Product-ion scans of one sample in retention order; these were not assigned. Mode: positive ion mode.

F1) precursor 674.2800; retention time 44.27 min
mass_to_charge: [311.234,364.246,656.449,657.346]
relInt: [23,100,16,8]

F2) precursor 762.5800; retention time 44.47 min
mass_to_charge: [184.029,185.026,186.031,378.272]
relInt: [100,29,10,7]

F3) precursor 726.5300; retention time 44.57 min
mass_to_charge: [337.267,361.270,362.271,363.285,364.255,365.261,366.269,388.250,390.290,585.542,708.567]
relInt: [17,6,10,10,30,35,19,9,82,100,25]

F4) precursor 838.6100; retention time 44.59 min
mass_to_charge: [183.999,184.987,653.592]
relInt: [100,22,16]

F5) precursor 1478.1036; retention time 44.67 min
mass_to_charge: [692.643,717.603,718.620,732.624,734.719,744.706,746.643,760.648,761.659,774.695,786.668,943.763,1419.184]
relInt: [6,5,100,14,5,9,5,73,5,12,4,7,6]

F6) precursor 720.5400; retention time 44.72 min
mass_to_charge: [184.032,577.584,578.580,579.548,580.179]
relInt: [29,10,13,100,5]

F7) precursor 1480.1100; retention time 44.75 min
mass_to_charge: [693.615,694.680,718.579,719.626,720.630,732.692,733.668,734.685,735.583,745.668,746.605,748.657,760.595,761.598,762.660,774.618,775.724,776.637,786.743,788.753,903.824,943.812,944.837,1421.107]
relInt: [5,5,40,77,100,23,13,34,7,5,23,14,92,58,37,23,16,11,6,9,6,7,5,13]

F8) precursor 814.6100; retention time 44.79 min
mass_to_charge: [184.034,185.007,186.014,629.596,673.582,674.577,691.651,755.568,771.547,772.561]
relInt: [100,25,12,35,56,5,5,10,67,6]

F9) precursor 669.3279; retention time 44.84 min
mass_to_charge: [277.217,295.255,339.970,652.271]
relInt: [11,90,26,100]

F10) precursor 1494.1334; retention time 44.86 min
mass_to_charge: [732.622,733.669,734.623,748.741,760.636,761.625,762.669,774.640,943.751,1435.155]
relInt: [8,12,79,13,100,13,7,15,6,6]

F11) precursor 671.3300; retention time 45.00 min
mass_to_charge: [277.304,295.303,296.263,297.304,339.912,340.986,341.955,654.234]
relInt: [4,35,17,24,7,5,13,100]

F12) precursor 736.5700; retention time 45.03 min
mass_to_charge: [184.027,185.027,186.024]
relInt: [100,31,14]

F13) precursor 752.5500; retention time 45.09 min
mass_to_charge: [363.269,364.255,365.256,366.255,388.284,389.302,390.275,391.264,392.278,393.284,394.280,611.579,734.584]
relInt: [7,11,14,7,6,5,22,8,13,13,7,100,13]

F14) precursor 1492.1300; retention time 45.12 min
mass_to_charge: [706.594,732.585,734.610,746.683,758.611,760.617,761.580,774.603,786.620,943.687,1433.095]
relInt: [14,100,5,13,6,76,4,16,15,6,8]

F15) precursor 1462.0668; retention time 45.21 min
mass_to_charge: [577.551,603.743,676.621,690.809,693.552,701.457,702.685,706.683,718.611,719.666,720.808,730.626,732.637,742.793,744.704,746.777,756.712,758.825,760.638,761.645,769.757,770.721,771.704,774.695,775.714,859.872,875.539,884.807,885.728,913.662,927.907,940.608,942.245,942.955,970.875,1403.406]
relInt: [31,42,18,13,14,25,11,24,54,21,20,56,22,14,83,10,8,32,22,19,11,45,25,11,7,8,7,34,100,12,8,20,29,16,10,17]

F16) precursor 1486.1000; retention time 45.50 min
mass_to_charge: [482.172,577.615,627.823,690.512,691.716,692.699,704.613,706.831,708.577,716.658,718.672,720.746,730.854,732.838,738.528,744.609,752.752,766.807,767.583,768.739,770.747,780.838,782.614,783.741,794.678,795.737,808.643,858.530,876.421,910.826,911.677,963.601,967.149,979.678,1427.306,1469.835]
relInt: [13,9,10,18,6,13,27,7,7,8,60,25,15,6,5,36,7,9,15,100,29,13,39,14,37,6,16,6,7,6,8,10,15,11,32,13]

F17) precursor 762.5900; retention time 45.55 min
mass_to_charge: [184.038,185.017,186.037]
relInt: [100,29,11]

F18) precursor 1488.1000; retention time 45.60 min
mass_to_charge: [603.674,692.672,702.775,706.544,716.539,718.669,719.559,720.733,730.681,732.675,742.596,743.922,744.676,746.187,746.796,756.688,758.724,768.780,769.648,770.653,771.416,772.570,782.651,784.879,785.682,794.694,798.589,810.639,884.618,885.651,901.652,910.682,911.785,943.868,953.873,966.740]
relInt: [16,15,20,59,20,96,28,20,43,41,27,22,71,25,19,27,27,37,77,100,18,44,65,14,16,18,17,18,16,61,16,20,15,17,27,17]

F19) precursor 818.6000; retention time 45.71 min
mass_to_charge: [184.015,550.342,633.619,677.602,758.558,759.567]
relInt: [100,11,22,32,5,15]

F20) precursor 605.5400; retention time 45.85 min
mass_to_charge: [135.032,149.065,151.158,165.085,247.191,248.197,249.203,265.212,266.212,267.228,321.258,322.311,323.284,335.220,341.276,530.633,531.544,549.391,587.488,588.504]
relInt: [8,6,6,5,21,6,8,100,31,42,20,6,6,6,8,4,19,23,7,4]

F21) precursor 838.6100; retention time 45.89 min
mass_to_charge: [184.020,185.019,186.085,653.584]
relInt: [74,14,4,100]

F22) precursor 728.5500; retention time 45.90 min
mass_to_charge: [363.279,364.247,365.246,366.237,587.552,669.488,710.566]
relInt: [15,85,100,47,21,12,27]

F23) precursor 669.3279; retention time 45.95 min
mass_to_charge: [277.227,295.259,340.004,613.482,651.591,652.330]
relInt: [9,92,33,19,18,100]

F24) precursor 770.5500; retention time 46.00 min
mass_to_charge: [184.050,627.650,628.641,629.572]
relInt: [17,8,18,100]

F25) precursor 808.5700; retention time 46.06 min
mass_to_charge: [184.030,184.849,625.546,653.590,749.540]
relInt: [100,4,15,6,78]

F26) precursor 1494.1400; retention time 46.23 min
mass_to_charge: [732.676,733.635,734.613,748.631,760.638,761.642,762.722,774.643,917.686,943.720,944.729,1435.097]
relInt: [8,15,89,11,100,18,9,19,5,8,5,7]

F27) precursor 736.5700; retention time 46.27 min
mass_to_charge: [183.997,184.995,186.041,378.212,718.609]
relInt: [100,30,14,9,5]

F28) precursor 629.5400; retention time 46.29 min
mass_to_charge: [269.205,270.197,271.222,341.298,342.292,343.305,345.281]
relInt: [5,5,5,69,100,58,7]

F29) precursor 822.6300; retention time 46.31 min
mass_to_charge: [184.009,184.974,639.552,681.595,763.571]
relInt: [100,6,6,12,14]

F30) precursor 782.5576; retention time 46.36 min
mass_to_charge: [184.008,599.527,627.558,641.585,722.837,723.515]
relInt: [73,18,20,4,4,100]

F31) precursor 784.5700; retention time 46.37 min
mass_to_charge: [183.998,185.001,600.529,724.515,725.521]
relInt: [100,6,5,32,14]

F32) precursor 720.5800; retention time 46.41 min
mass_to_charge: [184.010,185.022,186.026,578.577,579.560]
relInt: [100,14,5,5,39]

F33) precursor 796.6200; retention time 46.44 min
mass_to_charge: [184.032,653.591,654.618,655.596,656.287,737.539]
relInt: [86,7,13,100,4,14]

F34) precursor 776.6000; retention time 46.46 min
mass_to_charge: [184.018,185.000,185.997,387.262,390.241,392.260,758.554]
relInt: [100,24,8,7,20,5,6]

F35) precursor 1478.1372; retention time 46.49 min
mass_to_charge: [718.575,732.609,734.607,744.608,760.620,774.615,943.639,1419.169]
relInt: [92,16,18,19,100,15,9,8]

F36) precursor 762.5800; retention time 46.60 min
mass_to_charge: [184.054,185.054,186.054]
relInt: [100,31,11]

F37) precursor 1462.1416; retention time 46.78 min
mass_to_charge: [718.638,732.663,744.661,758.661,901.719,927.754,1403.161]
relInt: [96,13,100,14,7,9,6]

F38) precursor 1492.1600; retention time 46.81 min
mass_to_charge: [718.613,732.591,744.615,745.597,746.647,747.691,748.636,758.664,760.627,762.690,774.639,788.668,957.719,1433.128]
relInt: [84,41,36,13,24,18,40,8,29,5,100,14,6,10]

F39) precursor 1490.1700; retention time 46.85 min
mass_to_charge: [718.588,719.614,744.634,745.652,746.618,758.631,759.630,760.643,770.696,771.696,772.715,927.709,928.700,929.659,1431.231]
relInt: [5,5,77,82,100,14,10,15,4,7,7,7,5,8,8]

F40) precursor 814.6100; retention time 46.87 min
mass_to_charge: [183.999,185.002,185.991,629.563,755.528]
relInt: [100,20,6,14,5]

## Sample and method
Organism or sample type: Homo sapiens
Mass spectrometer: LTQ Orbitrap Velos
Preparation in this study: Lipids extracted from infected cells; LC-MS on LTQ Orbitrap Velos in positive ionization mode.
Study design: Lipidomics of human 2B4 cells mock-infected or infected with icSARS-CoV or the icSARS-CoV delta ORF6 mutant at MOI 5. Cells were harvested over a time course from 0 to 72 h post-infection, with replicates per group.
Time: 0 h post-infection
Dose: MOI 5
Treatment: mock infection
Strain: 2B4
Material: cells
Method: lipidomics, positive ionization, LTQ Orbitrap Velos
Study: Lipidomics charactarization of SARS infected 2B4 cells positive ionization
